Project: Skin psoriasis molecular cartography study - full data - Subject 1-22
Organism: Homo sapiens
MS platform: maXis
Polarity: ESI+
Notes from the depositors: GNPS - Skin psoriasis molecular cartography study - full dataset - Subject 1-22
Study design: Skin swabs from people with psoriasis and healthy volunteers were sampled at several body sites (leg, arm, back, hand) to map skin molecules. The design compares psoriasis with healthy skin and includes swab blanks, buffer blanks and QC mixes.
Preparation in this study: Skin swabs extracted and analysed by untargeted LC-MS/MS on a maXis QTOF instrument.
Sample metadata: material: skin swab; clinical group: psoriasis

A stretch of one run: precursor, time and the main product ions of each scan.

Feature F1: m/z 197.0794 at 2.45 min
125.0584 295
149.0543 62
151.0370 256
151.0759 146
151.1082 41
152.0459 92
153.9568 89
174.9671 55
176.0111 75
179.0740 193
181.0924 76
182.0670 75
182.0849 58
197.0778 999

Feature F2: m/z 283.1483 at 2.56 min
93.0711 144
124.9991 177
129.0527 108
163.0741 114
163.1099 70
177.1167 137
205.1162 34
219.1394 139
243.1291 28
249.1428 63
249.3018 27
265.0031 65
265.1074 148
265.1414 215
283.1510 999

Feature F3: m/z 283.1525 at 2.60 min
174.1308 69
179.1045 61
199.0629 31
207.1028 91
247.1659 97
264.0707 36
265.1383 50
267.1926 72
281.1454 66
283.1499 999

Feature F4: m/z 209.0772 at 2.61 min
86.0947 125
136.0816 94
149.0629 160
153.0538 54
167.0307 177
181.0472 134
205.0445 151
209.0778 999

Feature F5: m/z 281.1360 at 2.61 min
120.0807 388
121.0669 161
128.0607 76
165.1614 214
171.1195 112
194.0270 131
209.0787 164
221.0363 118
221.2332 53
233.1528 148
234.1728 138
234.9800 131
237.0811 122
251.1214 263
259.0274 128
265.1457 240
279.1203 526
281.1369 999

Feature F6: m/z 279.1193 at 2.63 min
120.0792 216
121.0875 159
125.0953 89
171.1000 112
179.1090 134
187.9902 139
189.0385 112
225.1456 96
237.1147 109
243.1617 118
257.2434 155
261.1399 89
263.1277 130
277.1365 164
279.1188 999

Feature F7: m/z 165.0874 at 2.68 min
85.8639 61
95.0573 147
125.9853 117
137.0558 134
147.1071 131
159.9673 161
165.0864 999

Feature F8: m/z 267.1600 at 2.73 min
125.0587 400
162.1000 171
191.1060 714
216.9710 700
217.1170 443
231.1066 814
231.2135 300
237.2182 999
245.0633 828
250.1213 971
265.1426 357

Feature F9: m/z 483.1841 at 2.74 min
163.0370 22
184.1047 63
238.1294 66
259.1036 45
267.0785 49
271.0921 41
277.0538 35
285.1106 48
287.0794 40
297.1628 71
315.1122 49
316.1269 42
327.1294 61
408.1273 52
480.1369 29
481.1209 35
481.2610 430
483.1782 999

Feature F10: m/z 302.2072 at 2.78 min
86.0915 110
99.0431 159
123.0407 154
143.1174 999
159.0947 140
167.0307 121
171.1110 785
183.0632 387
211.0804 189
226.0720 77
257.0790 137
257.2034 82
262.0310 121
269.1415 110
279.0715 178
283.1512 283
283.1729 148
302.2061 178

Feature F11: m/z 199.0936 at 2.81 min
99.0422 165
99.0831 218
125.0041 207
140.0261 180
154.0916 233
155.1071 225
158.0036 349
173.0087 225
176.0168 214
176.9675 56
182.0986 342
199.0913 999

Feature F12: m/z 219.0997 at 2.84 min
153.0245 144
158.0760 182
159.0239 207
166.0287 147
189.1002 154
190.0927 63
191.0744 172
219.0994 999

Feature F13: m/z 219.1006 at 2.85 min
131.0835 178
158.0772 86
174.0662 353
175.0862 293
177.0838 75
189.1029 232
191.0741 203
191.1034 146
192.1117 185
201.0939 171
219.0991 999

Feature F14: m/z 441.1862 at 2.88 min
126.1262 445
127.1292 81
137.0201 74
153.0600 92
169.0747 53
176.0500 108
177.1098 107
189.0869 92
243.0792 97
262.1222 52
287.0556 131
291.0952 53
299.0456 70
307.1591 68
313.0559 62
335.0775 60
341.1385 70
357.0801 45
375.6586 42
377.1823 999
377.7018 42
378.1853 86
379.1754 123
412.1961 110
422.1764 99
438.0724 86
439.1992 99
441.1872 654

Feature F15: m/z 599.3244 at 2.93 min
96.0893 64
167.0655 50
181.0477 41
183.0629 68
189.0901 60
192.0374 52
204.0742 55
249.1108 148
250.1202 114
268.1076 32
271.1424 33
279.0696 53
283.1553 28
283.7569 14
292.0866 50
295.0370 41
297.1619 29
301.1275 41
317.0471 86
323.1541 119
339.1291 48
341.2046 39
371.1059 78
390.0675 46
402.4048 16
435.0974 28
465.1596 41
468.1257 75
478.0904 36
551.1957 50
555.2885 47
597.1777 30
597.2909 49
599.3264 999

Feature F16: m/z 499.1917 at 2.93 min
151.0315 149
152.0468 118
153.0189 512
154.1342 44
169.0497 110
181.0485 260
185.0787 157
223.0870 181
249.0852 171
252.1148 176
259.0562 98
283.0723 73
284.1571 64
285.1200 166
287.1370 98
290.0671 132
297.0662 127
305.0602 66
315.0753 83
315.1635 120
321.0430 118
325.1078 78
336.1286 130
338.1487 88
353.0447 135
396.1835 100
447.1781 135
463.2603 113
497.1647 64
497.1950 132
497.2291 115
499.1889 999

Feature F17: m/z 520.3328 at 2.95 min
133.0896 158
170.0239 100
177.1109 158
183.9593 89
190.0848 91
190.9499 89
207.0989 107
218.0966 98
219.1000 572
237.1097 82
239.1412 125
243.1509 138
267.1516 160
269.1529 93
279.1255 87
291.1202 65
295.1547 76
297.1047 76
309.1205 62
311.1456 69
316.0928 89
341.0782 62
359.1107 62
381.0740 96
408.2802 127
415.2484 69
421.1232 93
446.9931 62
485.2499 74
493.0300 94
503.0021 116
503.3029 999
504.3208 89
505.2997 109
514.0314 84
517.2023 87

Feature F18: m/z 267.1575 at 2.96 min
95.0876 57
96.0895 58
99.0438 88
105.0731 24
159.0876 42
184.0087 32
184.9906 30
187.0757 38
188.9803 45
191.0700 41
202.0478 29
203.1394 42
207.1158 40
219.1014 38
221.1545 43
232.1023 33
249.1121 170
250.1002 16
250.1184 28
250.1851 12
265.1446 49
267.1562 999

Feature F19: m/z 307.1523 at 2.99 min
99.0407 208
171.1043 211
177.0841 239
181.0423 186
205.0681 53
208.1350 197
223.1291 144
243.1124 222
251.0726 77
252.0902 120
252.8949 162
259.0880 162
270.9697 155
289.1370 81
291.2561 165
307.1541 999

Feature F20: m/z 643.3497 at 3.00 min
132.0993 58
179.0273 55
209.1481 113
268.1357 88
271.0931 83
277.1344 134
293.1364 74
299.1399 64
305.1397 58
309.0714 76
317.1028 71
323.1557 77
341.0360 64
341.0587 55
351.0555 70
354.1922 64
380.1656 61
381.1968 59
383.1996 68
384.1670 56
385.1698 64
395.1143 97
399.1335 74
400.2184 71
402.1211 89
430.1291 55
446.1079 65
448.1724 68
461.1938 64
491.0997 65
493.1720 55
499.1851 73
515.1477 91
624.3765 64
640.3979 144
643.3527 999

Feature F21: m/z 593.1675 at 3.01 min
123.0396 144
137.0620 220
151.0365 177
167.0754 250
175.0452 223
186.0278 128
193.0449 156
197.0820 416
243.0655 211
247.0543 134
260.0757 226
271.0594 174
291.0813 235
295.1285 153
303.0846 941
303.1678 174
304.0916 302
311.1598 134
320.1250 134
321.1772 153
335.1808 128
348.1016 137
351.1893 150
363.1341 131
377.0544 159
409.0425 144
423.1324 211
430.0077 147
439.0742 144
441.1173 999
442.1195 125
457.1088 177
515.0999 128
534.1248 159
535.1387 137
593.1679 144

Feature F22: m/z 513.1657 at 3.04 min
125.0630 66
127.0402 65
137.0532 45
143.0754 50
155.0688 56
167.0680 53
177.0518 58
181.0478 999
182.0543 52
183.0558 129
199.0582 105
241.0679 77
249.1536 65
267.1480 45
268.1561 51
279.0874 65
283.1489 63
319.0160 55
321.0777 41
323.1642 58
325.0995 51
343.1099 183
347.0454 41
433.0795 50
447.1395 41
454.2289 66
511.2204 76

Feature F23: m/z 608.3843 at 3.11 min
133.0845 278
134.0849 171
155.0320 139
164.0364 156
175.0945 162
181.0526 263
222.1440 119
237.1082 151
237.1511 119
239.0658 98
246.0700 156
249.9257 177
251.0915 119
252.0404 113
264.0860 96
268.1574 171
279.1469 72
295.1588 113
341.7814 93
343.1010 84
351.9261 70
353.0872 119
365.1996 151
366.1980 75
367.1710 130
367.2055 127
369.1400 107
390.1118 185
423.1785 90
455.1212 180
483.9247 133
529.0492 119
573.2211 75
573.3430 78
592.3537 116
608.3926 999

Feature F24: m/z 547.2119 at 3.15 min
139.0651 82
178.1199 128
189.0896 137
205.0148 63
219.0713 96
239.0552 116
256.0902 87
267.1541 306
269.1359 101
285.0824 82
285.1318 537
286.1294 116
289.1027 89
305.1198 94
305.1431 116
318.0742 77
328.1520 77
331.1028 70
335.1212 135
402.1483 91
412.9775 46
422.6607 43
441.2192 58
442.1725 94
444.6764 156
458.1196 130
545.1775 34
545.2307 140
547.2119 999

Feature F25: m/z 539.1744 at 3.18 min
179.0736 103
181.0469 182
182.0514 137
193.0848 75
201.0836 49
214.0866 69
225.1114 72
232.7815 77
250.9014 57
251.1224 85
263.0389 71
267.1121 57
277.1355 51
282.0886 69
303.1183 75
307.1535 232
311.0982 134
312.1216 82
313.0826 162
314.1571 69
329.0794 356
340.1278 149
343.0938 65
343.1210 63
345.1689 82
347.2823 55
360.9294 62
361.1299 74
413.9456 62
457.1621 71
477.1652 191
495.1950 94
505.1818 106
536.1575 77
536.8004 77
539.1698 999

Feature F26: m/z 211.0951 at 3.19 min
120.9501 607
134.1020 721
145.0309 873
161.1381 898
164.1058 733
167.0988 835
169.0817 797
177.0835 810
193.1208 999
194.1208 733

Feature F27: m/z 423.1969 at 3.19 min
109.0997 100
121.0293 80
123.0395 59
163.0725 151
164.0722 92
167.0689 999
168.0735 104
172.0524 65
179.0666 148
181.0437 56
187.0717 53
193.0840 111
209.0732 112
219.0945 56
227.1254 101
231.1089 150
233.1173 165
238.1123 118
249.1165 120
251.1191 78
257.1516 44
265.0831 70
290.1605 111
310.1769 76
313.2070 44
355.1566 114
371.2411 53
387.1748 340
405.1960 131

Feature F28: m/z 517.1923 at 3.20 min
144.0395 63
155.0678 91
163.0622 104
173.0618 74
181.0484 98
185.0898 108
187.0641 82
206.0685 82
211.0962 999
212.0974 78
213.0995 91
221.0804 106
237.0757 95
241.1499 134
247.0947 61
268.9804 80
274.1104 71
277.1384 85
277.1797 97
302.0964 52
307.1637 115
327.1832 84
343.0054 113
356.1009 67
419.0691 69
432.1846 85
458.2363 97
467.2599 52
483.2247 132
497.2093 84
515.1920 119

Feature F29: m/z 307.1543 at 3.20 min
107.0836 78
162.0509 50
180.0322 79
187.0939 50
215.1669 72
217.1853 43
231.2615 28
248.0878 68
267.0928 48
278.7259 38
291.1974 59
307.1514 999

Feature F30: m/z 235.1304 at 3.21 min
86.0979 307
87.0923 193
145.0694 137
173.0602 108
175.0779 156
186.0190 40
191.1451 119
195.0088 119
205.0838 127
235.1277 999

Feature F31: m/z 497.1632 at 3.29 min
79.0228 49
107.0482 104
108.0507 49
163.1089 41
168.0617 69
171.1239 56
181.0525 50
193.0438 51
193.1207 42
216.0839 41
229.0702 51
259.0995 34
262.0717 55
275.0680 39
281.1487 44
295.1166 42
299.1545 39
309.1577 47
316.0741 32
322.1227 35
343.0987 32
349.1859 36
355.1362 47
357.1205 74
358.1319 42
359.0562 36
365.1664 42
367.0887 34
387.0351 38
409.2341 58
427.2133 43
437.1432 80
473.0149 41
495.1938 52
495.2564 59
497.1617 999

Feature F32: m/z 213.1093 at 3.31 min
166.1218 165
190.9846 180
194.1300 167
195.1186 52
213.1115 999

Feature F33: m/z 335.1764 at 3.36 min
109.1062 265
166.0578 169
167.0686 115
173.0981 220
184.1080 201
196.0772 147
207.0667 115
239.1194 105
239.1546 131
250.0761 169
260.1696 156
263.0821 172
291.1499 57
299.1234 163
316.1926 160
318.1446 118
325.0709 128
333.1308 156
335.1806 999

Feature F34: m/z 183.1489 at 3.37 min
94.9704 23
113.9624 137
114.1251 73
125.0639 98
137.1027 140
141.9565 85
149.1007 112
156.1399 554
157.1433 34
165.1099 83
183.1467 999

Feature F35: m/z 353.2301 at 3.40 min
97.0648 56
151.1092 47
174.1079 83
194.1246 89
233.1289 80
237.0371 93
239.1188 44
267.0883 78
267.1194 52
269.1567 41
279.1251 49
281.1351 54
299.1552 45
334.3590 43
335.2152 50
335.8139 41
351.0871 47
351.1743 153
351.2085 112
351.2472 49
353.2294 999

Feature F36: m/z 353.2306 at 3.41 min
93.0715 101
95.0841 121
98.9739 49
100.0810 71
147.0326 68
171.0730 93
177.0531 77
179.0704 121
189.0987 101
224.0473 68
254.1164 33
261.1521 79
286.0324 66
295.1454 33
307.0665 90
307.1602 71
307.1905 88
309.1657 82
331.2090 68
335.2122 91
338.9399 49
351.1810 77
351.2178 225
353.2270 999

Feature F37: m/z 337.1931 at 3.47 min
109.0672 970
151.0920 999
200.1055 257
202.1049 856
224.0736 500
247.0851 714
276.0954 799
277.1085 428

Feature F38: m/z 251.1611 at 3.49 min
95.0839 32
97.0696 52
107.0811 27
155.1058 26
183.1038 40
196.1753 39
217.0776 24
230.0392 47
237.0925 44
251.1609 999

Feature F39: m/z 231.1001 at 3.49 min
168.1131 87
177.0919 145
184.1719 123
185.1120 154
212.1705 31
213.1151 104
213.1503 207
231.1024 999

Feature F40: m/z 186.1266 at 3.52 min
97.9663 110
123.0825 109
125.0920 126
128.0955 85
141.0883 95
151.0898 76
151.1194 104
163.1126 999
164.1156 295
165.1129 63
167.1081 91
169.0781 57
180.1146 71
181.1246 548
181.9490 113
